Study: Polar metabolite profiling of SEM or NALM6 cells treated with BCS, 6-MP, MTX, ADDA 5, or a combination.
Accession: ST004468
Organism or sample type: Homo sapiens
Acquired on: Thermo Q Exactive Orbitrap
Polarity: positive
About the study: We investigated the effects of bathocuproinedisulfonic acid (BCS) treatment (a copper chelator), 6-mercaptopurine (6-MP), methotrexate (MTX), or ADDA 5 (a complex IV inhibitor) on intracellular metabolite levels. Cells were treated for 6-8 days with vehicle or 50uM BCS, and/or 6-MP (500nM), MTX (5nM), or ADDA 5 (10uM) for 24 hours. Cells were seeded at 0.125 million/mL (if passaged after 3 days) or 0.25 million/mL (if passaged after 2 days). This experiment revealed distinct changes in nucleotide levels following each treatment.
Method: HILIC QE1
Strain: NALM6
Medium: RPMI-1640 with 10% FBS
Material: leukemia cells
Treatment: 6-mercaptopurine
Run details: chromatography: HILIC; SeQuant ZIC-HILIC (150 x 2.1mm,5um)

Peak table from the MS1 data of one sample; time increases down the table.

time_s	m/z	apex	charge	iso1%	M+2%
305	234.076	1.5e5	-	-	-
305	135.080	1.3e5	-	-	-
305	260.185	1.2e5	-	-	-
305	164.081	9.4e4	-	-	-
307	836.914	4.9e5	1	41	-
307	178.049	3.8e5	-	-	-
307	172.108	2.7e5	-	-	-
307	264.107	2.5e5	-	-	-
307	152.070	1.6e5	-	-	-
307	204.099	1.5e5	-	-	-
307	174.127	1.2e5	-	-	-
307	268.102	1.2e5	-	-	-
307	88.112	1.2e5	-	-	-
307	139.086	1.2e5	-	-	-
307	109.052	1.1e5	-	-	-
307	157.071	1.1e5	-	-	-
309	160.060	3.7e5	-	-	-
309	113.023	3.1e5	-	-	-
309	242.082	3.1e5	-	-	-
309	131.081	3.0e5	-	-	-
309	203.092	2.0e5	-	-	-
309	179.063	1.5e5	-	-	-
309	484.253	1.3e5	-	-	-
309	202.082	1.3e5	-	-	-
309	236.052	1.3e5	-	-	-
309	203.094	1.3e5	-	-	-
309	201.050	1.2e5	-	-	-
310	304.113	1.5e5	-	-	-
310	136.112	9.0e4	-	-	-
312	216.097	3.1e5	-	-	-
312	273.107	2.6e5	-	-	-
312	203.112	1.3e5	-	-	-
312	312.126	1.3e5	-	-	-
312	255.097	1.2e5	-	-	-
312	238.068	1.0e5	-	-	-
313	137.071	7.2e5	-	-	-
315	319.065	9.3e5	1	18	-
315	237.196	5.1e5	-	-	-
315	158.117	2.1e5	-	-	-
315	329.134	1.4e5	-	-	-
315	548.228	1.3e5	-	-	-
315	282.132	1.2e5	-	-	-
315	456.916	8.1e4	-	-	-
315	202.090	7.7e4	-	-	-
317	124.094	3.1e5	-	-	-
317	203.138	2.1e5	-	-	-
317	231.108	2.0e5	-	-	-
317	202.180	1.2e5	-	-	-
317	205.090	1.0e5	-	-	-
318	140.081	6.9e5	-	-	-
318	119.081	5.6e5	-	-	-
318	117.066	3.7e5	-	-	-
318	154.097	3.4e5	-	-	-
318	103.086	2.0e5	-	-	-
318	170.092	2.0e5	-	-	-
318	97.076	1.9e5	-	-	-
318	126.066	1.9e5	-	-	-
318	214.081	1.6e5	-	-	-
318	336.064	1.4e5	-	-	-
318	184.108	1.3e5	-	-	-
318	164.082	1.3e5	-	-	-
318	191.066	1.3e5	-	-	-
318	167.045	1.3e5	-	-	-
318	213.098	1.2e5	-	-	-
318	484.253	1.1e5	-	-	-
318	314.086	9.2e4	-	-	-
321	522.251	1.4e5	-	-	-
321	354.227	1.4e5	-	-	-
321	296.123	1.1e5	-	-	-
321	147.091	1.0e5	-	-	-
321	525.280	9.9e4	-	-	-
321	306.118	9.5e4	-	-	-
323	341.047	2.8e5	-	-	-
323	438.124	2.1e5	-	-	-
323	292.113	1.7e5	-	-	-
323	838.911	1.4e5	-	-	-
323	158.081	1.2e5	-	-	-
323	452.246	9.9e4	-	-	-
325	124.082	9.4e5	-	-	-
325	124.080	7.8e5	-	-	-
325	143.081	7.5e5	-	-	-
325	189.087	6.0e5	-	-	-
325	124.050	4.1e5	-	-	-
325	72.044	3.1e5	-	-	-
325	124.097	2.3e5	-	-	-
325	139.074	2.3e5	-	-	-
325	178.108	1.9e5	-	-	-
325	290.240	1.1e5	-	-	-
325	199.144	1.1e5	-	-	-
325	197.044	9.3e4	-	-	-
325	278.121	9.2e4	-	-	-
326	123.055	5.7e5	-	-	-
326	268.129	1.1e5	-	-	-
326	344.097	1.1e5	-	-	-
326	228.232	1.1e5	-	-	-
326	349.124	1.1e5	-	-	-
326	256.081	9.1e4	-	-	-
326	238.199	7.5e4	-	-	-
329	130.159	6.3e5	-	-	-
329	129.102	1.9e5	-	-	-
329	125.092	1.7e5	-	-	-
329	196.119	1.6e5	-	-	-
329	249.079	8.9e4	-	-	-
331	138.076	2.6e5	-	-	-
331	205.191	2.0e5	-	-	-
331	146.081	1.8e5	-	-	-
331	210.060	1.5e5	-	-	-
331	148.096	1.1e5	-	-	-
331	157.133	8.5e4	-	-	-
333	192.050	5.5e5	-	-	-
333	177.087	1.5e5	-	-	-
333	293.097	1.1e5	-	-	-
333	252.047	9.8e4	-	-	-
333	139.086	9.3e4	-	-	-
333	185.044	9.2e4	-	-	-
333	198.185	8.9e4	-	-	-
333	269.076	8.3e4	-	-	-
333	213.048	8.1e4	-	-	-
334	287.123	2.5e5	-	-	-
334	270.058	1.1e5	-	-	-
334	279.058	1.0e5	-	-	-
334	138.091	9.7e4	-	-	-
334	203.074	9.4e4	-	-	-
334	380.118	8.5e4	-	-	-
334	187.079	8.4e4	-	-	-
334	316.102	8.2e4	-	-	-
334	399.102	8.2e4	-	-	-
334	187.107	8.0e4	-	-	-
334	359.371	7.4e4	-	-	-
334	367.059	7.2e4	-	-	-
336	160.133	5.8e5	-	-	-
336	410.101	2.0e5	-	-	-
336	246.097	1.9e5	-	-	-
336	339.129	1.7e5	-	-	-
336	134.117	1.6e5	-	-	-
336	258.060	1.3e5	-	-	-
336	240.050	1.1e5	-	-	-
336	307.113	1.1e5	-	-	-
336	246.060	1.0e5	-	-	-
336	305.097	1.0e5	-	-	-
336	389.118	9.5e4	-	-	-
336	166.086	8.7e4	-	-	-
336	211.180	8.4e4	-	-	-
336	258.080	8.2e4	-	-	-
337	152.056	6.6e5	-	-	-
337	174.039	2.9e5	-	-	-
337	183.193	1.9e5	-	-	-
337	274.074	1.3e5	-	-	-
337	160.097	9.7e4	-	-	-
337	185.164	8.0e4	-	-	-
337	143.045	7.1e4	-	-	-
339	123.079	6.7e5	-	-	-
339	163.097	3.9e5	-	-	-
339	276.107	2.9e5	-	-	-
339	410.073	2.8e5	-	-	-
339	82.052	2.8e5	-	-	-
339	428.084	2.6e5	-	-	-
339	217.045	1.9e5	-	-	-
339	373.123	1.0e5	-	-	-
339	152.082	9.7e4	-	-	-
339	116.107	7.0e4	-	-	-
341	146.044	3.4e5	-	-	-
341	218.065	2.3e5	-	-	-
341	180.050	1.3e5	-	-	-
341	194.117	1.2e5	-	-	-
341	246.080	8.8e4	-	-	-
342	246.108	2.2e5	-	-	-
342	305.141	1.1e5	-	-	-
342	201.050	1.0e5	-	-	-
344	77.091	8.8e5	-	-	-
344	72.081	3.8e5	-	-	-
344	290.268	9.7e4	-	-	-
345	182.044	3.8e5	-	-	-
345	200.055	2.5e5	-	-	-
345	316.042	1.4e5	-	-	-
345	123.096	1.2e5	-	-	-
345	286.248	1.1e5	-	-	-
345	169.097	9.8e4	-	-	-
345	188.055	5.6e4	-	-	-
347	327.081	6.5e4	-	-	-
350	397.145	7.5e5	1	20	-
350	213.159	7.3e4	-	-	-
350	260.123	5.9e4	-	-	-
352	241.154	8.8e5	1	11	-
352	393.150	6.9e5	1	19	-
352	336.139	4.3e5	-	-	-
352	240.109	4.3e5	-	-	-
352	299.085	2.6e5	-	-	-
352	804.942	1.8e5	-	-	-
352	176.139	1.5e5	-	-	-
352	436.222	1.4e5	-	-	-
352	134.081	1.3e5	-	-	-
352	439.223	1.3e5	-	-	-
352	173.164	1.2e5	-	-	-
352	838.911	1.2e5	-	-	-
352	244.088	1.1e5	-	-	-
352	462.361	1.1e5	-	-	-
352	209.055	9.7e4	-	-	-
352	371.171	9.2e4	-	-	-
352	858.894	7.3e4	-	-	-
